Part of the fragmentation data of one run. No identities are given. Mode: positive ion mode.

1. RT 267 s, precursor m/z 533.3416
m/z (Th), I
126.027, 107
148.009, 177
159.121, 44
199.156, 68
208.070, 91
227.148, 109
227.186, 60
245.144, 42
319.253, 134
320.257, 55
337.264, 410
338.266, 142
352.169, 44
355.235, 48
395.269, 44
462.282, 999
463.284, 300
464.287, 57
480.292, 190
484.268, 51
498.304, 44
531.276, 86

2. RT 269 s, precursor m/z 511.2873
m/z (Th), I
95.088, 209
109.104, 201
121.105, 277
131.089, 321
133.105, 634
145.106, 597
147.121, 431
157.106, 827
159.122, 610
173.138, 205
183.122, 267
185.134, 270
197.138, 239
211.154, 327
213.169, 277
239.186, 361
253.202, 999
255.218, 597
351.173, 579
395.306, 954
396.311, 336
413.316, 271

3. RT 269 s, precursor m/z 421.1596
m/z (Th), I
109.105, 16
125.100, 23
135.086, 13
149.063, 15
152.998, 14
163.116, 22
173.117, 22
177.132, 16
180.996, 46
419.217, 36
419.255, 103
421.159, 999

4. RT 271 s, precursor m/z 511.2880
m/z (Th), I
107.089, 256
121.105, 285
131.089, 404
133.105, 633
135.120, 237
145.106, 729
147.122, 356
149.102, 241
157.106, 616
159.122, 839
185.138, 221
197.139, 265
199.152, 275
211.154, 305
239.188, 257
253.204, 914
255.220, 999
256.221, 253
351.172, 591
395.307, 796
396.312, 264
413.319, 257

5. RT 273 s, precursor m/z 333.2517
m/z (Th), I
105.037, 268
145.106, 41
147.121, 77
149.064, 999
150.067, 120
159.121, 56
161.137, 44
171.122, 41
173.137, 45
255.218, 71
297.229, 74

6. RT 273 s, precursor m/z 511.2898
m/z (Th), I
133.105, 53
145.105, 73
147.121, 129
157.106, 58
159.122, 62
161.137, 76
173.138, 49
213.169, 45
215.149, 55
239.186, 84
253.201, 104
255.218, 311
256.222, 49
271.213, 76
273.229, 178
279.220, 170
297.230, 999
298.233, 203
315.241, 612
316.244, 109
333.253, 72
395.307, 51

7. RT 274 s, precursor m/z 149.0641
m/z (Th), I
77.043, 273
95.053, 447
105.039, 999
106.043, 44
149.064, 160

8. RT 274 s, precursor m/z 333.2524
m/z (Th), I
105.037, 285
147.121, 41
149.064, 999
150.067, 103
209.067, 81

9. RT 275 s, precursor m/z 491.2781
m/z (Th), I
147.121, 189
159.122, 178
163.079, 179
173.137, 147
213.169, 135
253.202, 141
255.219, 392
261.118, 134
271.212, 271
273.227, 188
279.218, 158
281.234, 405
297.231, 637
298.233, 275
299.245, 999
309.095, 171
315.240, 573
316.243, 133
317.255, 312
488.315, 206
489.315, 312
491.274, 303

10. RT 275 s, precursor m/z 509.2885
m/z (Th), I
147.122, 192
157.107, 145
159.121, 171
161.138, 182
239.186, 149
253.202, 229
255.217, 392
256.223, 183
257.233, 131
271.215, 165
273.227, 267
279.220, 135
281.235, 343
297.229, 999
298.234, 205
299.246, 807
300.247, 132
315.241, 470
316.244, 177
317.256, 233
507.274, 144
507.309, 154

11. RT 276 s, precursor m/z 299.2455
m/z (Th), I
95.090, 262
105.074, 246
107.089, 263
109.105, 282
119.088, 261
131.090, 295
133.106, 383
145.105, 735
147.121, 795
149.137, 312
159.121, 741
161.138, 569
171.122, 449
173.137, 408
185.137, 246
189.133, 253
199.154, 281
241.202, 309
255.217, 578
257.233, 351
281.233, 999
299.243, 462

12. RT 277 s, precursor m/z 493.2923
m/z (Th), I
145.106, 74
147.122, 89
149.138, 57
159.121, 88
161.136, 80
163.080, 110
189.133, 106
199.154, 64
215.186, 65
217.165, 65
239.135, 89
241.202, 65
253.202, 106
255.217, 170
256.223, 56
257.233, 148
261.117, 128
281.234, 690
282.237, 192
299.246, 999
300.249, 255
317.257, 136

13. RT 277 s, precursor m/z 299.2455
m/z (Th), I
95.089, 296
105.074, 419
107.089, 317
109.106, 335
119.089, 337
121.104, 332
131.089, 389
133.105, 390
145.105, 682
147.122, 999
149.137, 327
157.107, 278
159.121, 764
161.137, 691
171.122, 344
173.137, 423
175.153, 311
185.138, 268
255.218, 465
257.232, 262
281.235, 740
299.245, 702

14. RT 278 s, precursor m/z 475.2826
m/z (Th), I
105.037, 132
111.085, 87
117.095, 76
135.121, 99
147.122, 138
149.137, 78
159.123, 94
161.137, 86
163.080, 999
171.122, 91
173.137, 77
189.133, 114
199.153, 101
215.185, 100
239.136, 335
253.201, 156
255.217, 197
257.233, 80
281.234, 989
282.238, 218
299.246, 960
300.249, 194

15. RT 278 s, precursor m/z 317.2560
m/z (Th), I
98.979, 68
105.037, 379
137.101, 52
149.064, 999
150.068, 107
159.122, 49
161.138, 44
190.992, 41
209.003, 43
215.184, 42
281.235, 43

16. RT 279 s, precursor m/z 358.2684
m/z (Th), I
67.058, 53
81.073, 355
85.032, 134
95.089, 828
96.092, 47
105.038, 108
137.136, 999
138.140, 78
144.105, 115
145.054, 50
155.148, 498
156.151, 41
163.080, 179
299.193, 69
358.268, 806

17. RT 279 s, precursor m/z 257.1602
m/z (Th), I
79.057, 53
81.073, 61
85.032, 326
91.058, 69
93.073, 55
95.053, 84
95.087, 49
105.038, 999
105.072, 111
106.039, 94
107.048, 47
119.090, 54
133.068, 93
135.084, 55
144.106, 144
147.083, 49
162.117, 370
163.080, 475
164.084, 77
179.008, 73
197.017, 143
215.029, 211

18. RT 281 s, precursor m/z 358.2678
m/z (Th), I
69.075, 72
81.073, 350
85.032, 227
95.089, 958
96.092, 91
99.047, 63
105.037, 878
106.041, 72
109.107, 68
111.048, 249
125.100, 88
137.136, 927
138.139, 95
144.105, 225
145.055, 72
155.147, 323
156.149, 63
163.081, 815
195.146, 123
299.196, 102
356.249, 76
358.268, 999

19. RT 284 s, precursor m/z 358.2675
m/z (Th), I
67.057, 47
79.059, 37
81.073, 427
85.031, 102
95.089, 899
96.091, 63
105.037, 168
137.136, 780
138.139, 83
144.105, 242
155.147, 515
163.079, 206
281.180, 36
299.193, 61
358.267, 999

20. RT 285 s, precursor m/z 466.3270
m/z (Th), I
147.120, 64
157.105, 59
158.085, 202
159.121, 109
185.137, 57
199.153, 140
209.137, 189
211.153, 94
213.169, 184
225.168, 74
227.148, 246
227.184, 122
229.164, 60
241.200, 58
295.247, 69
319.249, 298
320.254, 89
337.261, 698
338.264, 210
412.294, 999
413.298, 276
430.306, 88

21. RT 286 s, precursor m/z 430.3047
m/z (Th), I
105.073, 95
131.089, 87
133.104, 143
145.103, 125
149.063, 999
150.066, 90
157.104, 104
158.084, 128
159.119, 108
175.116, 341
199.154, 134
209.136, 167
213.169, 163
225.169, 93
227.148, 253
227.183, 105
235.138, 581
319.249, 236
337.259, 288
412.294, 423
413.299, 92
430.305, 124

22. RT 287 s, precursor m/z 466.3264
m/z (Th), I
147.120, 67
157.105, 69
158.085, 219
159.120, 106
185.136, 78
199.152, 187
209.137, 239
211.153, 99
213.168, 216
225.169, 73
227.148, 300
227.184, 122
229.164, 78
241.200, 83
295.249, 86
319.249, 379
320.252, 105
337.260, 793
338.264, 212
412.294, 999
413.297, 296
430.303, 81

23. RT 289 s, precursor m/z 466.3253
m/z (Th), I
126.025, 799
135.120, 235
147.120, 299
149.135, 192
158.085, 249
159.121, 271
161.136, 208
199.152, 199
201.168, 569
208.068, 372
209.138, 217
213.169, 319
215.184, 492
227.147, 296
319.249, 333
321.262, 230
337.259, 752
338.263, 216
339.274, 419
412.293, 999
413.297, 306
464.291, 483

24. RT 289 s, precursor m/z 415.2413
m/z (Th), I
81.075, 72
83.089, 105
97.104, 482
107.089, 271
109.105, 109
111.085, 62
117.073, 54
119.088, 57
125.099, 999
133.105, 63
135.083, 102
145.104, 58
149.062, 154
153.094, 88
155.109, 96
171.106, 365
189.117, 354
207.107, 50
227.132, 350
228.135, 84
235.140, 53
415.243, 315

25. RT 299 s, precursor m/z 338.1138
m/z (Th), I
99.048, 202
105.038, 338
149.061, 999
197.014, 241
215.028, 231
338.113, 871

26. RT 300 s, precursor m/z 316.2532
m/z (Th), I
85.031, 699
105.036, 369
144.105, 84
149.062, 999
150.065, 111
155.146, 45
257.179, 64
316.253, 177

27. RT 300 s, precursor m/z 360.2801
m/z (Th), I
85.031, 242
105.036, 750
106.040, 142
144.107, 64
149.062, 144
155.114, 48
163.078, 999
167.113, 49
181.124, 51
185.073, 51
195.107, 51
360.281, 195

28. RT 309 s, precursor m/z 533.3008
m/z (Th), I
111.083, 23
121.104, 20
125.102, 22
149.062, 22
153.093, 37
175.099, 20
181.041, 24
197.154, 25
245.147, 22
251.133, 23
291.160, 19
333.204, 23
343.178, 25
363.167, 129
364.168, 20
475.233, 19
475.296, 69
515.296, 29
517.325, 19
531.296, 63
531.378, 29
533.304, 999

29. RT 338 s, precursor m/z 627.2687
m/z (Th), I
125.097, 61
189.114, 42
213.113, 184
227.127, 368
231.052, 56
245.070, 99
249.063, 77
263.082, 207
301.096, 72
337.109, 47
401.150, 97
439.165, 433
440.168, 108
453.182, 241
457.172, 376
458.180, 108
471.189, 164
623.039, 47
624.034, 397
625.034, 66
625.328, 107
627.270, 999

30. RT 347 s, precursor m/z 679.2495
m/z (Th), I
184.070, 45
337.102, 489
338.107, 106
365.134, 999
366.138, 227
437.193, 110
438.195, 75

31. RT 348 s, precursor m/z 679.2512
m/z (Th), I
184.073, 52
227.125, 68
337.103, 610
338.104, 106
365.134, 999
366.138, 227
437.199, 52
438.200, 44
453.174, 51
641.276, 41
677.391, 53
677.430, 40

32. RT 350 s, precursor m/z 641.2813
m/z (Th), I
125.095, 47
227.127, 633
228.131, 82
245.068, 106
263.079, 313
264.082, 37
301.093, 102
337.103, 49
415.163, 127
453.177, 861
454.179, 232
455.181, 37
471.186, 425
472.190, 129
639.343, 39
641.283, 999

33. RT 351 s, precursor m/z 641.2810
m/z (Th), I
125.096, 122
149.057, 70
149.097, 60
151.073, 79
174.057, 72
205.121, 66
227.061, 75
227.125, 867
228.131, 106
245.067, 113
263.077, 192
301.092, 87
335.223, 83
337.100, 61
415.159, 133
416.166, 63
453.179, 927
454.186, 233
471.190, 363
472.192, 115
639.334, 146
641.281, 999

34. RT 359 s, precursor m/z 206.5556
m/z (Th), I
56.969, 48
77.040, 287
95.049, 334
105.033, 999
117.000, 110
150.982, 156
160.990, 223
165.993, 59
168.993, 63
179.001, 492
184.000, 73
197.011, 991
198.012, 56

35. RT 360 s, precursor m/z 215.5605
m/z (Th), I
77.039, 193
95.049, 200
105.034, 988
117.002, 122
128.065, 75
160.989, 129
178.999, 489
197.011, 999

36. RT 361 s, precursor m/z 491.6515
m/z (Th), I
105.033, 412
149.059, 632
150.062, 64
179.000, 42
197.010, 66
215.021, 109
267.051, 62
285.062, 89
334.094, 999
335.096, 129
371.077, 128
389.087, 96
475.102, 293
476.105, 82

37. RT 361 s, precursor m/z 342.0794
m/z (Th), I
95.049, 54
105.033, 999
106.036, 54
149.058, 635
150.061, 47
150.982, 198
163.074, 106
168.993, 108
194.972, 50
195.008, 110
212.982, 158
230.992, 56
238.997, 223
283.024, 186

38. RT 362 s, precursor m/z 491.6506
m/z (Th), I
105.033, 392
149.058, 608
150.062, 60
197.010, 68
215.020, 104
267.051, 64
285.062, 86
334.093, 999
335.096, 126
371.077, 123
389.087, 96
475.102, 281
476.106, 85

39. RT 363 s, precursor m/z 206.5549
m/z (Th), I
56.969, 54
77.040, 191
95.049, 154
105.035, 999
106.035, 81
117.000, 52
150.984, 70
160.990, 193
168.991, 81
179.000, 365
180.004, 54
197.010, 773

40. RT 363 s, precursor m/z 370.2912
m/z (Th), I
85.028, 999
95.085, 54
97.065, 49
105.034, 239
107.085, 83
109.098, 51
121.101, 104
125.095, 52
135.116, 63
144.101, 143
149.058, 706
215.021, 66
227.197, 48
245.063, 49
263.071, 51
311.218, 126
370.291, 684

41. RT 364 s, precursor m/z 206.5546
m/z (Th), I
56.967, 46
77.040, 152
95.048, 221
105.034, 999
106.035, 51
117.000, 101
150.984, 65
160.989, 188
165.992, 42
168.994, 65
179.001, 333
184.005, 44
197.010, 755

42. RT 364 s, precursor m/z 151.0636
m/z (Th), I
77.039, 281
95.049, 337
96.053, 41
105.035, 999
106.038, 152
149.058, 177

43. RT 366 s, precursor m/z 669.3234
m/z (Th), I
337.099, 70
338.103, 59
353.077, 41
355.212, 144
373.222, 999
374.226, 197
391.232, 317
392.234, 63
669.322, 153

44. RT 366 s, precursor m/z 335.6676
m/z (Th), I
95.049, 58
105.033, 728
106.036, 187
149.058, 999
150.062, 487
151.063, 55
160.989, 79
179.000, 123
197.010, 281
215.020, 423
267.049, 57
285.060, 88

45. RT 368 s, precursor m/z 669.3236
m/z (Th), I
337.101, 117
338.101, 68
353.076, 42
353.198, 53
355.212, 138
371.205, 227
373.169, 41
373.221, 999
374.226, 207
389.217, 57
391.231, 311
392.234, 77
667.294, 80
669.318, 194

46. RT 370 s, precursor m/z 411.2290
m/z (Th), I
95.084, 74
109.100, 60
119.082, 99
133.063, 131
149.057, 69
159.114, 72
215.018, 99
411.230, 999

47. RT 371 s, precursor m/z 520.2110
m/z (Th), I
105.033, 100
149.058, 999
150.061, 105
193.083, 82

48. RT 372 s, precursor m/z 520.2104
m/z (Th), I
105.033, 117
149.058, 999
150.061, 112
184.070, 118
193.083, 78
337.122, 49

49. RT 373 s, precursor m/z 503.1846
m/z (Th), I
105.032, 141
149.058, 999
150.061, 127
282.080, 84

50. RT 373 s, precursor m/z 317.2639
m/z (Th), I
95.085, 43
105.033, 367
106.036, 40
109.100, 42
149.058, 999
150.061, 111

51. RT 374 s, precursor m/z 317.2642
m/z (Th), I
105.033, 338
149.058, 999
150.061, 104

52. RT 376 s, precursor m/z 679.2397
m/z (Th), I
337.099, 457
338.104, 155
365.079, 41
365.130, 999
365.222, 40
366.134, 249

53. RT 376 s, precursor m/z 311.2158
m/z (Th), I
81.070, 48
95.085, 43
105.032, 332
149.057, 999
165.125, 42
293.206, 103

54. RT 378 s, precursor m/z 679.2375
m/z (Th), I
337.100, 554
338.100, 84
365.130, 999
366.134, 212

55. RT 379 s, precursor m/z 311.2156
m/z (Th), I
105.033, 392
149.057, 999
293.208, 148
294.211, 58

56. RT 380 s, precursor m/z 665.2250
m/z (Th), I
337.099, 527
338.101, 110
351.114, 999
352.118, 221

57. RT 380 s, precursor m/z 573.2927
m/z (Th), I
98.983, 53
155.008, 159
239.231, 52
261.105, 76
313.268, 999
314.272, 228
337.099, 89

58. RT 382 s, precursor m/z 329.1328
m/z (Th), I
105.032, 314
119.047, 356
149.057, 999
150.061, 50
163.072, 405
164.075, 47

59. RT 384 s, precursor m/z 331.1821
m/z (Th), I
105.032, 223
119.047, 88
149.057, 999
150.061, 78
163.073, 111
331.183, 71

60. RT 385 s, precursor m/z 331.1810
m/z (Th), I
105.032, 318
149.057, 999
150.059, 117
163.073, 74
331.182, 46

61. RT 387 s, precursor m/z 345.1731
m/z (Th), I
77.038, 47
105.032, 999
106.033, 77
121.101, 60
137.093, 59
163.072, 784
164.075, 114
215.040, 104
233.051, 185
275.144, 47
289.111, 461
290.119, 51
345.174, 950

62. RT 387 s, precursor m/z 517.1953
m/z (Th), I
105.032, 128
149.057, 999
150.060, 109
193.082, 51

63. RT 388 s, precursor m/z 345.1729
m/z (Th), I
105.032, 999
106.034, 106
131.002, 42
163.072, 766
164.076, 113
215.017, 50
233.049, 72
275.139, 67
289.108, 185
345.172, 590

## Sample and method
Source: Homo sapiens
Acquired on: maXis
Study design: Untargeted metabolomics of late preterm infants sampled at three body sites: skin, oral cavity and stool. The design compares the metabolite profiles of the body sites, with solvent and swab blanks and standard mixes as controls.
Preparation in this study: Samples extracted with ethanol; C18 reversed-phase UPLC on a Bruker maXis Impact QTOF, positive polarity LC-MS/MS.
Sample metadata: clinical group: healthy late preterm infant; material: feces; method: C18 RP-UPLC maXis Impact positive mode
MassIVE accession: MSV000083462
